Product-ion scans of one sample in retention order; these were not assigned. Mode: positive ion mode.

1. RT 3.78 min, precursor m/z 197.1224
98.058[7%]; 123.095[9%]
125.066[2%]; 136.085[6%]
149.108[15%]; 154.078[6%]
169.132[16%]; 170.139[5%]
197.125[100%]

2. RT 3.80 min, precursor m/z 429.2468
116.067[8%]; 158.080[18%]
171.089[11%]; 215.125[7%]
227.153[46%]; 240.156[6%]
298.173[53%]; 312.173[10%]
316.167[18%]; 429.248[100%]

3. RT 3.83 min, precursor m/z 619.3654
199.144[39%]; 213.160[49%]
227.102[92%]; 229.152[100%]
245.115[46%]; 312.223[50%]
342.185[37%]; 344.181[85%]
345.175[36%]; 583.319[36%]

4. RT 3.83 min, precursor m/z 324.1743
150.056[37%]; 152.036[36%]
163.084[36%]; 166.136[37%]
169.119[38%]; 208.104[41%]
213.151[68%]; 220.143[100%]
237.047[48%]; 322.108[39%]

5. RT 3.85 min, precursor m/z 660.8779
197.131[24%]; 217.134[25%]
227.102[36%]; 229.156[45%]
230.111[32%]; 233.125[25%]
245.107[67%]; 344.180[100%]
345.179[25%]; 395.265[36%]

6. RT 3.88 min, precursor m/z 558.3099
120.078[37%]; 151.050[39%]
215.136[67%]; 227.113[32%]
229.152[62%]; 236.143[64%]
264.127[73%]; 326.166[29%]
344.184[33%]; 360.191[100%]

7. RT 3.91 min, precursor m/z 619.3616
169.130[43%]; 183.147[46%]
227.104[85%]; 229.112[55%]
229.157[65%]; 329.959[38%]
342.186[90%]; 344.146[52%]
344.181[100%]; 540.002[38%]

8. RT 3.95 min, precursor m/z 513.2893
215.134[28%]; 217.140[33%]
227.112[43%]; 229.161[51%]
245.117[100%]; 303.247[37%]
356.212[28%]; 402.684[33%]
409.269[27%]; 497.179[29%]

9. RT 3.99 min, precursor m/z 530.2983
155.079[16%]; 227.113[26%]
229.154[100%]; 241.095[23%]
245.112[23%]; 255.094[21%]
283.110[22%]; 340.168[17%]
511.259[17%]; 530.302[58%]

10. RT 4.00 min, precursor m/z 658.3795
167.116[15%]; 229.152[10%]
245.115[100%]; 246.116[11%]
247.128[10%]; 342.181[12%]
344.179[20%]; 427.274[10%]
455.260[12%]; 583.320[29%]

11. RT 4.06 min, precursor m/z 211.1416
149.040[10%]; 164.145[9%]
211.140[100%]

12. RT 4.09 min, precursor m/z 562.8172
116.068[31%]; 118.087[39%]
171.149[40%]; 199.109[32%]
199.142[64%]; 229.153[100%]
245.127[51%]; 344.181[75%]
345.178[28%]; 455.252[34%]

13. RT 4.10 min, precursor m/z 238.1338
105.034[2%]; 109.098[2%]
117.077[3%]; 121.077[3%]
122.084[3%]; 163.033[2%]
163.076[36%]; 193.180[3%]
223.114[3%]; 238.135[100%]

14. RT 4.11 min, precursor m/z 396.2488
116.072[17%]; 185.096[15%]
211.143[11%]; 212.119[38%]
213.153[17%]; 222.100[11%]
229.154[100%]; 230.155[12%]
262.131[11%]; 280.181[13%]

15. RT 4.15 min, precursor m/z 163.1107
106.960[10%]; 107.052[36%]
135.082[14%]; 136.082[9%]
163.108[100%]

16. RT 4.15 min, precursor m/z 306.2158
137.059[5%]; 165.134[15%]
166.135[4%]; 205.124[4%]
220.142[5%]; 237.136[5%]
248.124[4%]; 278.214[16%]
279.199[5%]; 306.219[100%]

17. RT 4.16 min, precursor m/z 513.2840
101.078[24%]; 150.059[25%]
229.152[43%]; 244.041[26%]
245.115[100%]; 246.117[27%]
255.109[23%]; 273.132[26%]
280.142[25%]; 343.193[22%]

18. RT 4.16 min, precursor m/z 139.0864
121.072[26%]; 122.080[13%]
139.083[100%]

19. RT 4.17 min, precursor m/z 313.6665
116.069[21%]; 160.058[12%]
173.122[10%]; 183.150[11%]
200.157[17%]; 206.051[20%]
273.133[100%]; 274.137[20%]
301.128[15%]; 302.155[11%]

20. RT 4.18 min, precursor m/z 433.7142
118.086[27%]; 180.100[19%]
188.073[19%]; 193.130[20%]
223.137[31%]; 251.131[44%]
279.128[28%]; 306.212[100%]
307.204[25%]; 307.221[25%]

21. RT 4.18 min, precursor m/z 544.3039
116.071[100%]; 117.071[7%]
161.077[7%]; 220.136[7%]
229.153[44%]; 233.136[22%]
245.110[7%]; 261.134[18%]
283.095[10%]; 358.184[11%]

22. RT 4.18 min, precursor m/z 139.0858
121.075[32%]; 139.086[100%]

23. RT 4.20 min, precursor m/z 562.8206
199.108[43%]; 199.139[93%]
227.102[52%]; 229.150[78%]
230.113[35%]; 331.150[40%]
342.172[41%]; 344.185[100%]
345.180[33%]; 427.272[40%]

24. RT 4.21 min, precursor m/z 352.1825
179.094[7%]; 179.119[27%]
194.123[8%]; 200.141[7%]
235.107[100%]; 237.110[11%]
281.055[8%]; 305.151[10%]
306.936[7%]; 352.188[58%]

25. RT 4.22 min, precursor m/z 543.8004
116.069[100%]; 229.152[70%]
230.116[19%]; 233.135[18%]
255.121[16%]; 261.129[17%]
358.172[27%]; 364.095[15%]
365.158[16%]; 386.180[18%]

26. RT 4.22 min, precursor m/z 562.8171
118.084[42%]; 171.137[33%]
193.095[31%]; 199.145[71%]
227.107[52%]; 229.154[59%]
235.151[37%]; 344.178[100%]
345.184[34%]; 455.269[31%]

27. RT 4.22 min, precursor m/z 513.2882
86.091[33%]; 204.098[51%]
211.136[35%]; 229.148[61%]
230.163[33%]; 245.114[100%]
366.208[37%]; 455.231[34%]
455.277[36%]; 511.246[36%]

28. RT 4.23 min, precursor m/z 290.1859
111.074[39%]; 116.076[68%]
177.067[25%]; 178.131[28%]
224.136[32%]; 233.096[25%]
248.132[100%]; 249.134[31%]
251.143[65%]; 253.093[36%]

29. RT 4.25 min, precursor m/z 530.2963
156.084[29%]; 174.089[26%]
229.150[100%]; 244.140[26%]
255.116[26%]; 272.146[31%]
302.139[34%]; 368.183[29%]
413.250[27%]; 528.287[26%]

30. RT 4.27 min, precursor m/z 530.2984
120.067[20%]; 126.095[22%]
168.091[21%]; 229.150[100%]
243.155[22%]; 250.128[20%]
252.140[22%]; 268.105[20%]
302.150[31%]; 412.160[21%]

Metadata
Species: Staphylococcus saprophyticus
Instrument: maXis
Study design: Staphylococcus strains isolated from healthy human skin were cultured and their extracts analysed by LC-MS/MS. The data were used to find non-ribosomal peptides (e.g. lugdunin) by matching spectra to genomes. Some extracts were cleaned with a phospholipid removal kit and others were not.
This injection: extract: methanol; material: bacterial culture supernatant extract; setting: healthy human skin isolate; medium: Tryptic Soy Broth
Dataset: Staphylococcus healthy skin isolates
